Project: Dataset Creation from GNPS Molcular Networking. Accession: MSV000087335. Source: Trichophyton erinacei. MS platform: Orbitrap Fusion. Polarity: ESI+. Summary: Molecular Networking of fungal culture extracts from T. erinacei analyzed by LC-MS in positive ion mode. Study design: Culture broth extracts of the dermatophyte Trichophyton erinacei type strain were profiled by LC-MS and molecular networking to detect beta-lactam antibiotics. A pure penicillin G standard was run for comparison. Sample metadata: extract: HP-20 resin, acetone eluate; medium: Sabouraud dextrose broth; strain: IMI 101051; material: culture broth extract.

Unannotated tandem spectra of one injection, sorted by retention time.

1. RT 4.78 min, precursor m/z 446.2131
188.1131 58
242.0431 73
299.1141 59
401.2281 37
418.1550 999
419.1820 280
428.1671 120
429.0780 40

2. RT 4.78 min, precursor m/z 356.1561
115.1081 75
141.1640 57
171.0551 146
186.1051 326
214.0721 44
242.1641 999
243.1450 142
253.0731 35
338.1371 264
339.1250 52

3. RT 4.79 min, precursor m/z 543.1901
228.1150 51
257.9980 51
285.0410 89
286.1260 166
298.1911 52
300.1551 160
320.1140 55
338.1781 815
339.1420 132
358.2100 49
394.8430 49
399.1541 67
412.0021 158
413.1421 83
415.1691 51
424.1041 197
425.2210 70
429.2691 92
430.0860 94
458.0770 64
472.1581 95
476.1811 87
477.1240 176
478.2321 111
483.9731 56
489.3600 53
506.1721 86
507.2801 210
514.1700 79
515.2311 271
516.2861 178
524.2280 845
525.2590 999
526.1700 274
527.1240 68
533.1411 58

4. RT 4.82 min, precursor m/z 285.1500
195.1311 999
196.0770 139
207.1000 196
208.0680 39
225.1491 120
249.0981 58
267.1060 148
268.0771 32

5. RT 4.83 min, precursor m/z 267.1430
181.1460 49
182.1161 499
183.1731 172
195.1781 179
197.1711 161
206.0711 152
207.0491 999
208.1061 637
209.1461 250
220.0111 62
221.1361 472
222.2081 89
223.0771 212
224.0410 154
237.1391 322
238.1470 220
239.2091 143
240.0920 169
249.0890 867
250.0321 603
250.9521 93

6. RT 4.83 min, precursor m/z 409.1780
265.1691 146
343.1861 764
344.0331 40
373.1891 66
391.2000 999

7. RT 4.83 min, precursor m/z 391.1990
343.1770 999
344.1241 85
345.1541 41
373.1490 327
374.1030 113

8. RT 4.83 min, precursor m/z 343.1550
127.0341 46
150.1521 841
151.0971 65
196.1461 94
198.1121 105
244.1031 999
245.0360 130
297.1490 655
298.1670 133

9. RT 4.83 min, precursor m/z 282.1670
183.1011 347
237.1880 999
237.7880 34
254.0981 124

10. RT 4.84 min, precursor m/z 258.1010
133.0600 36
137.0220 85
144.0211 33
148.9820 262
164.1001 56
172.0861 65
176.0501 33
177.0221 165
186.1631 41
189.0140 65
196.9721 60
199.0840 34
200.0041 44
202.0811 47
204.0080 81
210.0991 73
211.2170 51
212.1780 113
213.0920 63
214.1621 67
215.0411 125
215.9851 999
217.0361 450
218.0591 115
227.9891 52
229.0201 130
230.0970 340
231.1481 139
239.1410 89
240.1010 166
241.1620 51
242.8411 73

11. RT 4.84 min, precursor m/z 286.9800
195.1411 559
196.1691 999
197.0780 610
207.0910 108
208.1321 226
209.0561 136
223.1941 34
225.1500 104
226.1240 179
227.1261 86
250.0311 54
251.1271 63
256.0251 54
257.0651 35
268.1181 163
269.1081 197

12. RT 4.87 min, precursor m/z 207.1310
193.0751 999
193.8660 34
203.1240 90
205.1070 46

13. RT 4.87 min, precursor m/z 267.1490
180.9981 71
182.0601 523
183.0431 173
195.0491 125
197.0941 231
198.0701 83
205.1060 32
206.0581 182
207.0891 999
208.0731 797
209.0731 276
210.0840 54
219.1641 146
220.0021 98
221.1071 496
222.1791 147
223.1180 290
224.0511 150
231.0421 31
237.0951 393
238.1211 179
239.0671 352
240.0811 144
248.0551 31
249.0931 809
250.0990 233

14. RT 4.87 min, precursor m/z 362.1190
186.0450 64
204.0471 85
236.0941 999
236.9511 73
238.1061 57
242.0541 45
246.1001 77
248.1471 33
256.0790 37
260.0441 75
262.0991 300
263.0400 62
268.0571 55
274.1001 106
281.0510 47
284.1041 55
291.1561 44
292.1541 84
302.0591 240
303.0091 44
306.0990 37
316.0800 124
317.1831 31
319.0861 102
320.0981 462
321.0941 70
326.1480 40
333.2010 55
334.0911 297
335.1090 62
343.2220 39
344.1471 260
345.1561 127

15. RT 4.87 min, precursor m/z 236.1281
93.0570 80
109.0791 165
120.0211 754
121.0631 81
122.0791 32
148.0961 199
164.0820 75
176.0861 999
177.1141 176
189.0371 58
190.0941 51
191.1310 35
208.1470 135
218.1211 157

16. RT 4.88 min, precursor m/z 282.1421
99.9960 35
115.0040 31
136.8820 59
139.9200 59
144.0271 75
156.1710 112
165.8951 135
169.1280 100
182.0831 999
194.0940 51
210.0520 52
211.0990 85
212.2620 52
226.1551 165
236.1041 88
239.1380 40
240.0861 83
254.0000 223
264.0000 61
264.9030 47

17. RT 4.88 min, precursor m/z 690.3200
406.2090 116
407.3711 39
434.2180 350
435.3050 101
453.2021 127
491.2490 421
492.1731 114
508.3071 32
534.3071 105
562.2361 582
563.3051 152
605.3441 37
615.3240 41
632.6050 34
633.2960 999
634.3151 329
644.2940 52
662.3361 345
663.3171 113
672.2791 140
673.3171 55

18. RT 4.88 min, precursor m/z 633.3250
396.2321 44
406.1981 45
434.2180 179
491.2671 109
534.2770 42
562.3020 999
563.2631 168
605.2861 147

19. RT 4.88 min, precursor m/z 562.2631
406.2321 44
434.1850 184
435.2131 38
491.2331 999
492.2720 215
534.2361 304
535.2101 138
544.3290 33

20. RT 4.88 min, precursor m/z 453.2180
171.0951 38
186.1271 56
211.1021 34
242.0961 214
243.0911 50
268.1411 52
311.1991 123
339.1551 599
340.2070 113
356.1901 999
357.1490 174
366.1591 39
435.2551 30

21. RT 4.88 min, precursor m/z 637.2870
396.2740 36
467.1581 35
506.2090 44
509.2551 70
524.1970 62
535.2451 52
548.2510 38
566.2621 61
609.3171 225
610.2781 43
619.2770 999
620.3441 159

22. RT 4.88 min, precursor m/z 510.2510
325.1730 51
356.1071 248
357.1601 36
368.1360 48
378.1640 104
396.1811 999
397.1400 169
453.2090 38
481.2050 100
482.1090 45
492.2150 103

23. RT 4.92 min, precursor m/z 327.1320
195.0810 68
197.0731 110
206.1240 33
207.0451 97
209.1461 94
211.1311 59
219.1611 410
220.1891 53
221.1361 68
222.0911 35
224.1160 38
225.0541 40
235.0750 43
236.0621 85
237.0811 999
238.0591 70
248.0440 30
249.0360 61
253.0870 40
261.1151 48
263.1141 30
265.1371 49
267.1371 185
279.0710 38
285.1470 32
298.1391 66
308.1931 58
309.1100 367

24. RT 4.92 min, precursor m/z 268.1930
86.1001 228
155.0721 157
240.0651 999

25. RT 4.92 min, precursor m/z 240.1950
86.1191 509
127.1090 137
155.0751 999
156.0280 32
223.1751 74

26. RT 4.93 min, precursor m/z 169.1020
55.9400 150
58.0471 110
112.0700 999
113.0391 110
122.1290 126
131.8670 158
149.9250 244
152.0850 378
163.9320 92

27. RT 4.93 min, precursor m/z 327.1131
168.9960 44
197.1390 44
206.0601 68
207.0091 87
209.1590 124
210.9950 43
219.2021 473
220.1791 182
221.1200 78
225.2341 32
235.2441 52
237.1081 999
238.1061 333
239.0900 63
248.0251 52
248.9180 91
251.2281 64
260.9951 77
263.1490 32
265.0751 82
267.1360 213
309.0891 536
310.1441 36
311.0261 60
322.9011 34

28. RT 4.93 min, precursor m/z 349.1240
130.1311 43
173.0981 67
175.1251 46
202.1311 215
212.0101 51
217.2731 40
223.1681 36
229.0751 634
230.1451 103
234.0900 66
235.0191 62
245.1291 42
247.1501 46
258.1391 98
259.1861 39
271.0961 149
272.0910 37
276.0571 164
278.0861 55
284.1091 57
289.2161 37
301.1371 52
302.1691 85
303.0691 65
304.1490 67
305.1971 46
306.1431 55
313.1371 54
314.1220 77
320.1221 143
321.1680 125
322.2060 52
330.0951 232
331.1030 999
332.1140 588
332.9670 52

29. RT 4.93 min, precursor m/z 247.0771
144.1061 280
201.0941 79
202.0811 92
219.1381 76
229.1151 999
230.0961 280

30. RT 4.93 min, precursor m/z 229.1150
144.1301 50
156.1131 803
157.0861 84
168.0641 510
169.0481 77
170.1041 206
183.1260 999
184.1360 239
185.1761 228
201.1221 76
202.1870 100
212.1401 87

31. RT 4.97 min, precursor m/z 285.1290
195.1101 999
196.1051 150
207.0961 193
208.0891 43
224.1120 34
225.1021 128
249.0901 49
255.0761 35
267.1230 144

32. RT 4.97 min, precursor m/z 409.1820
265.1311 103
343.1721 866
344.1071 33
373.1261 90
390.1981 40
391.1551 999
392.1041 56

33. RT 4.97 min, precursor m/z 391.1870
343.1320 999
344.1071 103
355.1691 31
373.1731 300
374.1300 75

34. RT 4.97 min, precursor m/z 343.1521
127.0480 34
150.0811 880
151.1981 94
196.1601 130
198.0411 89
244.1111 999
245.0491 152
297.1991 673
298.2061 170
325.0781 39

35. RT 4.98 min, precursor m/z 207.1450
123.0690 155
124.8810 216
162.0690 480
177.7911 999
178.9900 643
180.2000 164
182.0951 268
187.9900 933
189.1021 181
192.1220 262
193.2101 335
200.9830 499
203.1850 610
204.0260 526

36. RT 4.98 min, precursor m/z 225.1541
169.0931 999
170.0701 212
182.1331 512
183.1361 151
197.0111 83
198.1341 55
207.1291 868
208.1580 236

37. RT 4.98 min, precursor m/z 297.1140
137.0931 112
169.0971 39
169.9630 34
183.0990 80
206.0810 42
207.0230 115
208.0700 49
212.0660 34
219.0241 57
221.0550 35
223.2400 35
224.1841 34
225.1671 72
232.0880 63
234.1000 30
237.0621 55
248.0681 397
249.2001 130
250.0061 36
251.1031 104
252.0821 60
253.0501 126
254.1411 84
267.0280 140
268.0921 297
269.1190 356
269.9821 80
278.0751 106
279.1330 999
280.1111 239
281.1801 34
297.1171 33

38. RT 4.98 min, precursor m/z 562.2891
325.1930 73
406.2791 41
434.2471 193
435.2541 45
491.2631 999
492.2060 274
534.3000 807
535.2580 184
544.3071 40

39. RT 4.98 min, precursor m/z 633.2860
414.3040 120
434.2451 169
480.2851 83
485.3361 129
488.2031 109
489.1190 72
491.1271 76
502.1750 100
516.3990 71
518.1390 168
519.1420 164
535.2441 93
536.1661 68
544.2701 108
561.1700 140
562.2490 999
563.2321 401
564.2190 114
566.1580 162
567.1370 134
578.2480 79
579.1460 90
586.2710 115
588.1541 68
589.3621 124
590.2560 103
596.2090 247
597.2150 300
598.1750 173
604.1210 86
605.3320 215
606.2521 160
614.2941 784
615.2321 869
616.2480 572
624.5131 98

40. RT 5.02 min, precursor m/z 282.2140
183.1641 363
237.1091 999
237.9571 86
254.2261 161
